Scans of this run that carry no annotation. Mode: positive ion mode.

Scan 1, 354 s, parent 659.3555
-----
- [175.123,4]
- [197.014,3]
- [200.099,3]
- [215.094,4]
- [243.124,3]
- [268.147,3]
- [301.171,3]
- [332.104,3]
- [357.214,3]
- [383.157,4]
- [505.401,3]
- [528.670,3]
- [539.049,3]
- [560.109,3]
- [583.359,3]
- [591.298,4]
- [614.776,3]
- [639.385,4]
- [655.408,3]
- [656.286,3]
- [656.401,4]
- [659.353,100]
-----

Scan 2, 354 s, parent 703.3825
-----
- [139.072,7]
- [163.115,11]
- [171.041,7]
- [176.067,7]
- [228.135,8]
- [248.136,9]
- [291.136,8]
- [301.164,7]
- [311.155,7]
- [380.268,9]
- [384.147,8]
- [397.084,8]
- [430.902,10]
- [468.904,8]
- [480.878,7]
- [490.885,8]
- [581.822,8]
- [637.660,7]
- [655.632,9]
- [679.247,9]
- [699.451,7]
- [703.377,100]
-----

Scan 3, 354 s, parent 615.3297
-----
- [112.080,5]
- [186.080,5]
- [251.139,6]
- [268.150,5]
- [269.155,5]
- [285.133,5]
- [330.163,5]
- [406.310,6]
- [433.206,5]
- [436.394,7]
- [438.353,5]
- [439.365,5]
- [453.712,6]
- [458.162,5]
- [482.887,6]
- [543.239,5]
- [594.361,5]
- [606.891,7]
- [608.358,6]
- [611.701,5]
- [613.349,7]
- [615.326,100]
-----

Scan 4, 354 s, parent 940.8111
-----
- [183.999,5]
- [185.995,5]
- [255.953,5]
- [315.009,8]
- [352.984,11]
- [386.960,4]
- [389.965,5]
- [408.946,26]
- [409.944,5]
- [410.942,34]
- [412.945,8]
- [444.921,16]
- [446.921,26]
- [447.922,6]
- [448.918,15]
- [480.899,62]
- [481.902,8]
- [482.897,100]
- [483.899,21]
- [484.895,57]
- [485.895,15]
- [486.893,10]
-----

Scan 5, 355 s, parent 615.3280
-----
- [154.088,2]
- [157.082,2]
- [171.072,2]
- [187.086,2]
- [199.091,2]
- [237.021,2]
- [245.095,2]
- [270.148,2]
- [271.150,2]
- [315.184,2]
- [331.172,2]
- [363.353,2]
- [375.154,2]
- [375.191,3]
- [505.223,3]
- [580.340,2]
- [595.338,3]
- [612.366,4]
- [613.336,2]
- [613.383,4]
- [613.578,2]
- [615.326,100]
-----

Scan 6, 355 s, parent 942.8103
-----
- [132.981,4]
- [257.946,6]
- [317.013,4]
- [350.985,6]
- [388.956,4]
- [408.946,20]
- [409.944,4]
- [410.945,20]
- [412.941,11]
- [444.924,19]
- [446.923,19]
- [447.925,4]
- [448.917,16]
- [450.915,4]
- [480.899,64]
- [481.903,8]
- [482.897,100]
- [483.898,20]
- [484.894,72]
- [485.898,6]
- [486.892,23]
- [488.881,3]
-----

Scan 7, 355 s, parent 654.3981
-----
- [155.018,14]
- [175.110,13]
- [182.089,13]
- [183.058,14]
- [215.053,11]
- [250.068,13]
- [257.960,13]
- [267.146,80]
- [303.143,12]
- [344.177,15]
- [392.067,14]
- [420.889,11]
- [443.285,14]
- [446.934,11]
- [469.189,11]
- [469.219,11]
- [498.224,11]
- [523.234,11]
- [565.260,12]
- [637.370,57]
- [645.267,12]
- [654.395,100]
-----

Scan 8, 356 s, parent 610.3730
-----
- [111.966,14]
- [155.075,13]
- [171.059,13]
- [177.061,13]
- [177.112,27]
- [185.051,13]
- [188.010,13]
- [197.077,15]
- [213.108,13]
- [243.118,15]
- [257.078,14]
- [259.965,15]
- [267.149,72]
- [269.143,26]
- [324.829,13]
- [409.123,14]
- [561.254,13]
- [583.249,15]
- [593.346,38]
- [595.343,13]
- [608.324,13]
- [610.370,100]
-----

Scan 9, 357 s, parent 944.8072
-----
- [183.997,6]
- [255.953,5]
- [259.946,4]
- [350.987,7]
- [408.948,15]
- [410.943,16]
- [412.939,9]
- [444.923,9]
- [445.926,4]
- [446.920,22]
- [447.925,5]
- [448.918,12]
- [449.924,8]
- [480.901,46]
- [481.904,9]
- [482.898,100]
- [483.900,17]
- [484.895,72]
- [485.899,12]
- [486.892,48]
- [487.891,6]
- [488.889,5]
-----

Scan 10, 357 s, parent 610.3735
-----
- [133.084,19]
- [139.034,12]
- [153.067,13]
- [155.026,13]
- [156.041,11]
- [175.118,11]
- [183.054,27]
- [197.075,11]
- [221.143,12]
- [267.151,46]
- [268.155,24]
- [269.147,40]
- [313.173,12]
- [355.201,26]
- [367.301,13]
- [445.172,12]
- [523.188,13]
- [573.861,11]
- [582.393,12]
- [593.343,30]
- [595.332,25]
- [610.374,100]
-----

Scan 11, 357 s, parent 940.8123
-----
- [257.949,5]
- [259.947,3]
- [315.014,4]
- [317.009,4]
- [350.988,5]
- [352.979,9]
- [388.967,3]
- [408.945,17]
- [410.943,14]
- [412.944,5]
- [444.922,13]
- [445.922,4]
- [446.920,16]
- [447.922,4]
- [448.917,11]
- [480.900,49]
- [481.902,13]
- [482.896,100]
- [483.897,12]
- [484.893,40]
- [485.895,6]
- [486.888,9]
-----

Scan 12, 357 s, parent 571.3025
-----
- [154.083,2]
- [173.077,5]
- [186.082,3]
- [199.091,5]
- [207.147,3]
- [235.101,3]
- [274.150,4]
- [293.194,3]
- [321.173,3]
- [434.230,3]
- [437.250,3]
- [489.360,3]
- [551.314,3]
- [555.267,3]
- [555.314,3]
- [564.398,3]
- [565.131,3]
- [568.273,3]
- [568.334,5]
- [569.310,3]
- [569.350,8]
- [571.300,100]
-----

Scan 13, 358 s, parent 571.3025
-----
- [155.068,1]
- [156.081,1]
- [172.067,1]
- [199.093,1]
- [221.134,1]
- [229.112,1]
- [258.151,1]
- [269.148,1]
- [331.172,1]
- [363.163,1]
- [381.938,1]
- [455.881,1]
- [456.170,1]
- [460.180,1]
- [487.895,1]
- [547.831,1]
- [551.312,2]
- [552.317,1]
- [568.342,3]
- [569.312,2]
- [569.350,3]
- [571.301,100]
-----

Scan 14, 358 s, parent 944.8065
-----
- [183.999,4]
- [315.012,5]
- [388.959,4]
- [390.955,3]
- [408.945,16]
- [410.944,17]
- [411.945,4]
- [412.940,9]
- [444.922,9]
- [446.922,23]
- [447.922,6]
- [448.918,19]
- [449.916,3]
- [480.900,40]
- [481.900,9]
- [482.897,100]
- [483.900,20]
- [484.894,85]
- [485.895,13]
- [486.890,47]
- [487.893,5]
- [488.889,6]
-----

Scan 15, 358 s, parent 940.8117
-----
- [183.998,6]
- [255.950,5]
- [315.013,5]
- [350.985,6]
- [352.981,5]
- [388.963,6]
- [408.945,23]
- [409.946,5]
- [410.941,20]
- [411.946,4]
- [412.938,6]
- [444.922,21]
- [446.919,18]
- [447.916,4]
- [448.918,9]
- [480.900,55]
- [481.904,13]
- [482.897,100]
- [483.898,18]
- [484.893,58]
- [485.895,4]
- [486.889,11]
-----

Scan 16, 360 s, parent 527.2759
-----
- [127.041,1]
- [142.059,2]
- [200.098,1]
- [215.096,1]
- [221.137,1]
- [232.091,2]
- [345.907,1]
- [355.703,1]
- [383.445,1]
- [390.236,1]
- [417.148,1]
- [456.085,1]
- [482.899,5]
- [483.951,1]
- [484.895,5]
- [486.888,3]
- [507.288,2]
- [508.306,1]
- [518.324,1]
- [524.312,2]
- [525.281,3]
- [527.274,100]
-----

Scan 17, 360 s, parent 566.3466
-----
- [177.111,9]
- [183.056,11]
- [184.000,8]
- [211.092,9]
- [221.134,12]
- [267.150,60]
- [267.212,8]
- [268.153,29]
- [269.148,19]
- [312.167,9]
- [355.212,11]
- [357.191,10]
- [448.879,9]
- [459.166,13]
- [484.882,18]
- [486.897,16]
- [537.068,9]
- [549.318,62]
- [550.319,29]
- [551.315,29]
- [552.307,11]
- [566.344,100]
-----

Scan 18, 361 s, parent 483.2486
-----
- [122.092,2]
- [155.073,2]
- [156.076,2]
- [171.060,2]
- [177.111,2]
- [182.091,2]
- [187.088,2]
- [199.098,3]
- [219.978,2]
- [224.049,2]
- [243.114,3]
- [270.158,2]
- [311.207,2]
- [325.869,2]
- [371.118,7]
- [419.016,2]
- [442.161,2]
- [464.273,2]
- [481.262,3]
- [481.329,4]
- [481.358,3]
- [483.247,100]
-----

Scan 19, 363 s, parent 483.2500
-----
- [127.033,1]
- [142.057,1]
- [156.074,1]
- [186.087,1]
- [199.093,1]
- [243.119,1]
- [313.173,1]
- [333.222,1]
- [371.122,1]
- [441.303,1]
- [463.261,1]
- [466.846,1]
- [481.266,1]
- [483.248,100]
-----

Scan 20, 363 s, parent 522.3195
-----
- [120.057,13]
- [133.082,33]
- [143.023,13]
- [155.068,13]
- [177.111,16]
- [183.066,15]
- [184.030,19]
- [211.102,14]
- [267.150,62]
- [269.150,18]
- [311.176,18]
- [313.174,21]
- [320.243,13]
- [494.229,15]
- [505.293,100]
- [506.298,22]
- [506.351,15]
- [507.287,58]
- [508.281,30]
- [518.963,13]
- [519.356,21]
- [522.315,60]
-----

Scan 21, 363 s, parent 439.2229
-----
- [111.044,8]
- [141.088,7]
- [142.054,7]
- [155.068,10]
- [156.093,7]
- [199.131,9]
- [221.036,8]
- [229.043,8]
- [243.127,9]
- [254.132,7]
- [261.128,6]
- [281.168,6]
- [288.930,7]
- [317.162,6]
- [362.185,6]
- [363.189,8]
- [374.962,6]
- [379.166,7]
- [396.882,8]
- [402.262,8]
- [437.055,7]
- [439.222,100]
-----

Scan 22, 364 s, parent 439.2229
-----
- [119.091,3]
- [133.986,3]
- [142.059,7]
- [179.011,3]
- [190.215,3]
- [227.201,3]
- [238.116,3]
- [302.087,2]
- [307.113,4]
- [331.165,3]
- [334.983,3]
- [371.163,4]
- [373.229,3]
- [417.312,3]
- [420.234,3]
- [424.248,3]
- [434.064,3]
- [436.331,3]
- [437.167,3]
- [437.232,5]
- [437.650,3]
- [439.222,100]
-----

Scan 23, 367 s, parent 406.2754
-----
- [132.981,6]
- [145.064,14]
- [150.031,6]
- [161.131,8]
- [181.047,8]
- [203.063,6]
- [222.183,7]
- [252.996,12]
- [280.171,7]
- [288.027,8]
- [293.880,6]
- [309.217,6]
- [324.298,7]
- [340.219,7]
- [362.859,8]
- [363.110,7]
- [367.183,8]
- [375.224,7]
- [396.751,7]
- [402.164,7]
- [404.240,8]
- [406.274,100]
-----

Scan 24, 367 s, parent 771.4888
-----
- [163.034,9]
- [201.145,8]
- [213.977,9]
- [335.107,10]
- [350.900,7]
- [382.265,7]
- [396.156,7]
- [430.906,12]
- [431.204,7]
- [437.263,7]
- [457.187,9]
- [464.274,8]
- [549.057,7]
- [597.310,8]
- [606.171,10]
- [607.220,7]
- [704.801,8]
- [706.746,9]
- [714.280,7]
- [746.910,7]
- [763.955,7]
- [771.487,100]
-----

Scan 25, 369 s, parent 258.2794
-----
- [111.081,6]
- [127.146,4]
- [131.975,5]
- [136.932,5]
- [155.140,4]
- [158.998,4]
- [160.052,5]
- [173.109,4]
- [177.873,4]
- [189.165,6]
- [204.119,5]
- [207.178,7]
- [209.056,4]
- [211.953,4]
- [219.108,5]
- [220.161,5]
- [220.944,5]
- [239.135,4]
- [242.956,4]
- [256.260,18]
- [256.297,36]
- [258.279,100]
-----

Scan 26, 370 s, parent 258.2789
-----
- [98.977,7]
- [109.991,9]
- [133.095,10]
- [146.019,9]
- [151.020,9]
- [161.129,6]
- [175.065,8]
- [186.919,7]
- [188.102,7]
- [189.165,12]
- [190.174,7]
- [214.917,8]
- [220.134,6]
- [222.937,6]
- [225.186,7]
- [229.878,7]
- [237.150,6]
- [243.012,9]
- [256.189,6]
- [256.256,9]
- [256.295,23]
- [258.278,100]
-----

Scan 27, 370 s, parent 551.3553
-----
- [111.043,7]
- [165.068,7]
- [166.095,6]
- [183.100,7]
- [206.037,7]
- [209.114,6]
- [256.960,6]
- [283.254,7]
- [318.258,7]
- [333.949,6]
- [336.846,7]
- [341.248,6]
- [362.135,9]
- [364.172,7]
- [400.310,7]
- [425.117,7]
- [474.315,6]
- [524.213,6]
- [528.491,8]
- [548.409,7]
- [549.342,13]
- [551.356,100]
-----

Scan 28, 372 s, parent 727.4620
-----
- [188.075,3]
- [191.142,3]
- [229.125,3]
- [245.139,4]
- [294.942,4]
- [301.136,3]
- [303.993,3]
- [359.882,3]
- [411.074,4]
- [441.292,3]
- [445.060,6]
- [449.055,6]
- [462.068,4]
- [470.133,3]
- [557.239,3]
- [630.289,5]
- [686.711,4]
- [712.860,4]
- [724.345,4]
- [724.839,4]
- [725.622,4]
- [727.458,100]
-----

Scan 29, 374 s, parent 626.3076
-----
- [142.938,8]
- [151.128,9]
- [164.930,8]
- [202.122,8]
- [218.923,9]
- [225.079,8]
- [265.167,11]
- [296.187,7]
- [301.144,9]
- [311.211,8]
- [328.404,9]
- [347.185,9]
- [371.171,11]
- [390.964,8]
- [424.901,10]
- [469.809,11]
- [476.233,8]
- [514.349,9]
- [551.265,8]
- [568.847,8]
- [624.220,12]
- [626.306,100]
-----

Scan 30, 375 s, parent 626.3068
-----
- [229.149,6]
- [291.079,5]
- [329.285,6]
- [331.180,5]
- [335.027,6]
- [337.289,5]
- [349.169,5]
- [356.293,5]
- [363.171,5]
- [386.061,6]
- [500.216,6]
- [528.350,5]
- [541.681,6]
- [549.202,7]
- [556.920,5]
- [565.132,6]
- [605.265,6]
- [606.157,6]
- [608.359,5]
- [623.351,7]
- [624.396,5]
- [626.304,100]
-----

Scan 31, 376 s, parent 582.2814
-----
- [105.039,5]
- [121.063,5]
- [172.105,7]
- [198.071,6]
- [208.136,11]
- [219.188,5]
- [243.115,7]
- [289.207,5]
- [315.188,5]
- [433.203,6]
- [438.104,5]
- [449.129,5]
- [473.834,5]
- [499.117,5]
- [506.333,6]
- [514.123,5]
- [543.227,6]
- [545.403,5]
- [567.348,5]
- [579.345,6]
- [579.395,8]
- [582.278,100]
-----

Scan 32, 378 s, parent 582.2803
-----
- [160.057,5]
- [175.081,5]
- [185.041,6]
- [187.058,5]
- [191.139,5]
- [193.097,5]
- [218.150,5]
- [267.906,5]
- [283.221,6]
- [299.068,7]
- [397.286,5]
- [402.951,5]
- [411.195,6]
- [431.063,5]
- [474.805,6]
- [475.273,6]
- [509.283,5]
- [562.358,5]
- [579.228,5]
- [579.362,6]
- [582.278,100]
-----

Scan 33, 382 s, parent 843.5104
-----
- [151.081,3]
- [201.147,3]
- [203.151,3]
- [226.949,6]
- [244.121,3]
- [277.224,5]
- [299.123,4]
- [299.188,3]
- [309.136,3]
- [401.111,4]
- [454.187,3]
- [455.231,4]
- [697.444,3]
- [704.151,3]
- [709.882,3]
- [714.402,4]
- [831.103,3]
- [839.548,5]
- [840.553,4]
- [841.078,3]
- [841.605,3]
- [843.507,100]
-----

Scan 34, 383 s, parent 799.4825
-----
- [120.985,8]
- [143.069,7]
- [244.127,9]
- [272.137,7]
- [304.228,10]
- [320.863,7]
- [327.946,7]
- [347.671,9]
- [359.040,7]
- [455.307,7]
- [456.140,7]
- [612.114,7]
- [681.349,8]
- [688.934,7]
- [690.261,8]
- [692.574,8]
- [712.758,7]
- [727.483,8]
- [728.315,7]
- [741.404,8]
- [795.554,10]
- [799.482,100]
-----

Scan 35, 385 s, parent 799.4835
-----
- [156.083,4]
- [226.954,5]
- [229.960,3]
- [263.157,4]
- [277.210,3]
- [337.171,3]
- [452.318,3]
- [477.875,3]
- [611.405,3]
- [683.277,3]
- [734.440,3]
- [746.773,3]
- [748.460,3]
- [751.256,3]
- [753.543,3]
- [759.252,3]
- [780.307,4]
- [790.279,3]
- [795.533,4]
- [796.542,4]
- [797.520,7]
- [799.482,100]
-----

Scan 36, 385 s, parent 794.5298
-----
- [158.961,14]
- [219.120,14]
- [242.934,15]
- [263.145,14]
- [285.129,14]
- [304.124,13]
- [321.244,16]
- [325.144,12]
- [341.211,12]
- [394.284,13]
- [455.305,12]
- [602.476,16]
- [612.793,12]
- [659.142,12]
- [718.258,15]
- [727.773,13]
- [729.825,12]
- [768.758,14]
- [787.936,12]
- [791.568,14]
- [792.570,36]
- [794.523,100]
-----

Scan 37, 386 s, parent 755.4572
-----
- [131.076,9]
- [230.083,8]
- [242.922,9]
- [271.140,9]
- [363.160,10]
- [448.146,8]
- [455.864,11]
- [478.176,8]
- [487.047,9]
- [500.500,9]
- [557.126,8]
- [573.846,9]
- [647.781,8]
- [665.385,11]
- [666.870,8]
- [680.481,9]
- [750.479,9]
- [751.416,14]
- [752.511,8]
- [752.604,8]
- [752.702,8]
- [755.455,100]
-----

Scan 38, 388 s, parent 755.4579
-----
- [235.189,4]
- [247.125,4]
- [279.229,4]
- [292.251,3]
- [355.238,4]
- [359.192,4]
- [412.746,3]
- [413.264,3]
- [414.272,4]
- [467.324,4]
- [479.143,3]
- [501.253,3]
- [513.465,4]
- [518.098,3]
- [522.961,4]
- [590.399,4]
- [703.850,4]
- [735.293,3]
- [743.400,4]
- [749.419,5]
- [751.501,8]
- [755.455,100]
-----

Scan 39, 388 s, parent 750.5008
-----
- [209.097,33]
- [221.131,34]
- [222.126,39]
- [226.967,31]
- [228.119,40]
- [277.197,35]
- [301.213,36]
- [309.185,32]
- [338.101,33]
- [352.830,35]
- [363.160,63]
- [364.279,37]
- [389.168,35]
- [393.313,33]
- [407.173,36]
- [417.311,34]
- [477.171,36]
- [556.859,34]
- [583.326,39]
- [666.033,35]
- [711.968,42]
- [750.502,100]
-----

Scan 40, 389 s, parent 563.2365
-----
- [132.993,9]
- [142.064,7]
- [145.087,7]
- [147.099,9]
- [171.058,8]
- [221.945,8]
- [287.147,7]
- [289.895,10]
- [291.167,7]
- [424.194,7]
- [450.353,8]
- [501.454,8]
- [516.319,7]
- [517.321,10]
- [523.188,7]
- [525.247,7]
- [526.809,7]
- [527.458,7]
- [547.338,7]
- [561.235,100]
- [561.315,11]
- [563.231,81]
-----

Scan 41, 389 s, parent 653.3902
-----
- [63.095,8]
- [162.014,6]
- [175.956,7]
- [183.092,6]
- [216.052,6]
- [219.144,9]
- [283.244,7]
- [313.265,6]
- [357.158,7]
- [372.918,5]
- [385.721,6]
- [495.190,6]
- [516.677,5]
- [594.308,6]
- [600.745,8]
- [601.384,6]
- [617.806,6]
- [649.902,8]
- [650.451,5]
- [651.293,8]
- [651.491,6]
- [653.385,100]
-----

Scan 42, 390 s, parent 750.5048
-----
- [121.067,43]
- [163.118,45]
- [187.058,47]
- [221.081,35]
- [233.189,46]
- [234.180,37]
- [270.119,51]
- [272.108,35]
- [277.213,52]
- [289.109,35]
- [341.212,51]
- [364.123,41]
- [467.931,42]
- [569.270,48]
- [666.727,45]
- [666.882,39]
- [668.064,36]
- [683.444,74]
- [684.440,36]
- [735.512,45]
- [748.347,36]
- [750.498,100]
-----

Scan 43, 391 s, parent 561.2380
-----
- [142.060,4]
- [155.067,5]
- [167.108,2]
- [171.059,3]
- [183.097,4]
- [214.114,3]
- [243.124,2]
- [288.923,5]
- [289.930,2]
- [295.181,2]
- [303.112,4]
- [422.884,3]
- [449.115,3]
- [451.099,3]
- [495.137,2]
- [525.262,2]
- [541.253,4]
- [542.252,3]
- [556.193,2]
- [558.271,4]
- [559.332,3]
- [561.237,100]
-----

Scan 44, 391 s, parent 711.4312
-----
- [134.999,3]
- [174.137,3]
- [228.129,3]
- [241.105,5]
- [362.928,5]
- [373.191,4]
- [375.240,3]
- [379.136,3]
- [390.174,3]
- [409.301,5]
- [421.224,4]
- [456.962,4]
- [458.333,5]
- [536.359,4]
- [579.358,3]
- [611.337,4]
- [651.412,3]
- [671.639,4]
- [676.424,4]
- [707.477,5]
- [709.462,4]
- [711.429,100]
-----

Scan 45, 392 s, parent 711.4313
-----
- [152.187,1]
- [216.925,1]
- [219.149,1]
- [231.081,1]
- [278.216,1]
- [309.175,1]
- [313.283,1]
- [318.266,1]
- [413.264,1]
- [437.913,1]
- [454.183,1]
- [461.237,2]
- [463.361,1]
- [559.958,1]
- [567.784,1]
- [646.167,1]
- [675.228,1]
- [697.418,1]
- [707.479,2]
- [708.484,3]
- [709.458,2]
- [711.429,100]
-----

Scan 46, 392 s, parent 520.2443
-----
- [49.016,9]
- [142.066,9]
- [189.053,7]
- [197.979,8]
- [215.085,6]
- [232.930,6]
- [247.206,8]
- [257.874,6]
- [307.159,6]
- [324.226,8]
- [331.067,7]
- [355.009,7]
- [383.190,6]
- [385.179,8]
- [405.091,7]
- [436.169,6]
- [448.155,8]
- [517.206,29]
- [517.292,7]
- [517.369,18]
- [518.214,9]
- [520.243,100]
-----

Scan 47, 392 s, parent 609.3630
-----
- [159.122,6]
- [172.058,5]
- [194.119,6]
- [222.106,5]
- [228.105,5]
- [228.177,6]
- [322.952,5]
- [356.056,5]
- [372.841,5]
- [373.268,6]
- [383.332,5]
- [413.256,5]
- [458.294,6]
- [478.877,5]
- [493.287,5]
- [525.070,6]
- [528.226,5]
- [539.312,5]
- [591.158,5]
- [605.425,6]
- [607.480,7]
- [609.363,100]
-----

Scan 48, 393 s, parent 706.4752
-----
- [149.097,22]
- [159.116,27]
- [161.129,18]
- [175.094,29]
- [177.126,18]
- [199.092,18]
- [213.116,19]
- [223.145,23]
- [233.189,28]
- [234.086,17]
- [234.192,18]
- [247.206,22]
- [274.210,21]
- [291.238,23]
- [380.202,19]
- [385.181,21]
- [413.312,18]
- [635.331,20]
- [639.396,19]
- [669.046,18]
- [685.361,24]
- [706.475,100]
-----

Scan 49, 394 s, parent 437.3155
-----
- [97.071,5]
- [111.117,4]
- [189.144,4]
- [218.058,4]
- [233.928,4]
- [255.954,6]
- [260.058,4]
- [260.935,4]
- [266.309,5]
- [282.913,4]
- [302.181,4]
- [304.885,4]
- [308.905,4]
- [325.119,4]
- [354.057,4]
- [384.373,4]
- [393.317,4]
- [405.236,4]
- [415.180,4]
- [422.303,4]
- [435.281,4]
- [437.313,100]
-----

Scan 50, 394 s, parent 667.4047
-----
- [135.113,5]
- [140.052,6]
- [226.952,5]
- [234.116,6]
- [272.098,5]
- [299.195,7]
- [308.189,6]
- [318.269,6]
- [355.283,5]
- [385.166,6]
- [392.185,5]
- [393.171,5]
- [394.068,6]
- [408.749,5]
- [433.207,7]
- [611.391,5]
- [627.340,6]
- [652.344,5]
- [663.454,9]
- [664.452,5]
- [665.425,6]
- [667.404,100]
-----

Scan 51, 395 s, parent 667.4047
-----
- [198.082,2]
- [220.939,2]
- [233.198,2]
- [239.149,2]
- [242.113,2]
- [319.086,2]
- [340.293,2]
- [364.172,2]
- [384.284,2]
- [429.808,2]
- [455.168,2]
- [472.574,2]
- [500.331,2]
- [504.319,2]
- [522.306,2]
- [534.907,2]
- [546.477,2]
- [570.229,2]
- [578.830,2]
- [646.208,2]
- [664.452,3]
- [667.401,100]
-----

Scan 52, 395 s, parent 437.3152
-----
- [155.108,3]
- [183.119,3]
- [204.054,4]
- [211.030,4]
- [243.124,3]
- [295.205,6]
- [298.734,5]
- [359.689,4]
- [370.271,4]
- [385.682,5]
- [392.185,4]
- [420.338,3]
- [421.269,3]
- [435.215,4]
- [435.309,4]
- [437.312,100]
-----

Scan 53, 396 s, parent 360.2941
-----
- [98.917,4]
- [105.037,18]
- [106.059,5]
- [109.098,4]
- [112.021,4]
- [121.894,4]
- [122.063,8]
- [127.872,5]
- [138.060,4]
- [161.885,5]
- [215.155,6]
- [221.229,5]
- [262.137,4]
- [294.269,4]
- [295.017,5]
- [296.294,100]
- [297.298,27]
- [298.301,8]
- [324.069,4]
- [358.185,4]
- [358.381,5]
- [360.293,55]
-----

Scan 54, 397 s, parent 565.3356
-----
- [165.165,4]
- [183.008,6]
- [195.066,4]
- [218.958,4]
- [275.193,6]
- [283.103,5]
- [293.191,4]
- [300.895,5]
- [321.308,4]
- [337.131,5]
- [382.278,6]
- [388.207,4]
- [453.204,5]
- [509.355,4]
- [516.834,4]
- [521.269,4]
- [550.248,4]
- [561.413,5]
- [562.396,7]
- [563.207,4]
- [563.386,6]
- [565.333,100]
-----

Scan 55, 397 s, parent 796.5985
-----
- [158.963,4]
- [237.076,5]
- [288.277,6]
- [302.942,5]
- [318.273,5]
- [345.237,5]
- [359.165,5]
- [373.979,4]
- [382.271,29]
- [383.274,10]
- [392.871,5]
- [425.314,4]
- [437.315,100]
- [438.316,35]
- [439.319,7]
- [488.889,5]
- [526.453,4]
- [547.519,4]
- [604.917,5]
- [619.468,5]
- [661.894,5]
- [724.968,5]
-----

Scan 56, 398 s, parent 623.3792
-----
- [126.134,3]
- [158.961,4]
- [183.092,3]
- [226.958,3]
- [236.137,3]
- [296.055,3]
- [323.224,3]
- [360.287,3]
- [382.281,4]
- [383.303,3]
- [417.922,3]
- [441.436,3]
- [442.450,3]
- [459.441,15]
- [460.443,5]
- [477.198,3]
- [560.029,3]
- [619.432,3]
- [620.417,6]
- [620.911,6]
- [621.459,4]
- [623.376,100]
-----

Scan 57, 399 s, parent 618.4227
-----
- [107.049,20]
- [107.101,36]
- [149.094,20]
- [181.909,29]
- [233.186,35]
- [234.037,20]
- [242.776,30]
- [243.118,24]
- [274.147,20]
- [310.141,24]
- [351.277,24]
- [375.390,23]
- [387.384,24]
- [405.407,24]
- [438.313,19]
- [459.446,40]
- [554.251,20]
- [561.400,23]
- [615.312,29]
- [615.458,20]
- [616.554,19]
- [618.421,100]
-----

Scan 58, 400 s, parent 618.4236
-----
- [122.924,10]
- [131.067,9]
- [175.044,8]
- [178.093,8]
- [184.068,8]
- [209.106,8]
- [209.137,9]
- [231.105,8]
- [233.189,10]
- [275.097,8]
- [277.062,8]
- [289.218,10]
- [382.280,8]
- [390.214,8]
- [407.109,8]
- [421.122,8]
- [459.441,11]
- [506.078,10]
- [557.743,10]
- [601.374,8]
- [616.461,11]
- [618.420,100]
-----

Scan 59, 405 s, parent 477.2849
-----
- [185.041,9]
- [209.083,7]
- [243.084,7]
- [291.344,5]
- [317.134,6]
- [341.711,7]
- [356.778,7]
- [360.902,6]
- [405.176,6]
- [432.283,8]
- [457.349,8]
- [459.257,6]
- [475.298,6]
- [475.339,6]
- [477.281,100]
-----

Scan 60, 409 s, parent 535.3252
-----
- [190.122,1]
- [225.112,1]
- [241.099,2]
- [329.173,1]
- [344.041,1]
- [346.355,1]
- [364.066,1]
- [396.743,1]
- [406.218,1]
- [419.135,1]
- [455.512,1]
- [464.772,1]
- [502.203,1]
- [505.948,1]
- [516.694,1]
- [518.300,1]
- [532.341,2]
- [532.348,3]
- [532.368,2]
- [532.383,2]
- [532.847,1]
- [535.325,100]
-----

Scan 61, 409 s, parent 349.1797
-----
- [111.117,5]
- [135.004,5]
- [173.075,5]
- [216.105,6]
- [218.187,5]
- [234.025,5]
- [238.891,4]
- [261.907,4]
- [267.017,5]
- [270.309,4]
- [271.308,4]
- [288.920,6]
- [306.228,4]
- [307.260,5]
- [316.872,4]
- [321.751,4]
- [333.275,4]
- [333.324,4]
- [347.208,3]
- [347.286,4]
- [349.180,100]
-----

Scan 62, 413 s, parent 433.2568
-----
- [133.041,3]
- [154.022,3]
- [226.947,10]
- [250.112,3]
- [268.219,3]
- [282.879,3]
- [283.164,3]
- [288.944,3]
- [322.305,3]
- [336.037,3]
- [353.141,3]
- [362.928,3]
- [365.096,3]
- [366.878,3]
- [403.759,3]
- [415.923,3]
- [416.264,3]
- [416.731,3]
- [420.077,3]
- [422.749,3]
- [430.308,3]
- [433.256,100]
-----

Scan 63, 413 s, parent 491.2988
-----
- [153.052,7]
- [213.076,8]
- [255.113,7]
- [285.133,8]
- [287.130,7]
- [292.109,8]
- [299.099,7]
- [319.136,8]
- [342.315,7]
- [356.192,11]
- [408.162,8]
- [409.132,7]
- [418.797,7]
- [422.287,7]
- [428.271,6]
- [433.062,6]
- [434.401,7]
- [473.570,6]
- [488.842,7]
- [489.321,9]
- [491.294,100]
-----

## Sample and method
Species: Cyanobacteria
Mass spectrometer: maXis
Preparation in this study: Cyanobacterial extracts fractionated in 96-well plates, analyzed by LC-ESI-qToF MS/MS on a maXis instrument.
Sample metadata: method: LC-ESI-qToF MS/MS, maXis
Study: Cyanobacteria
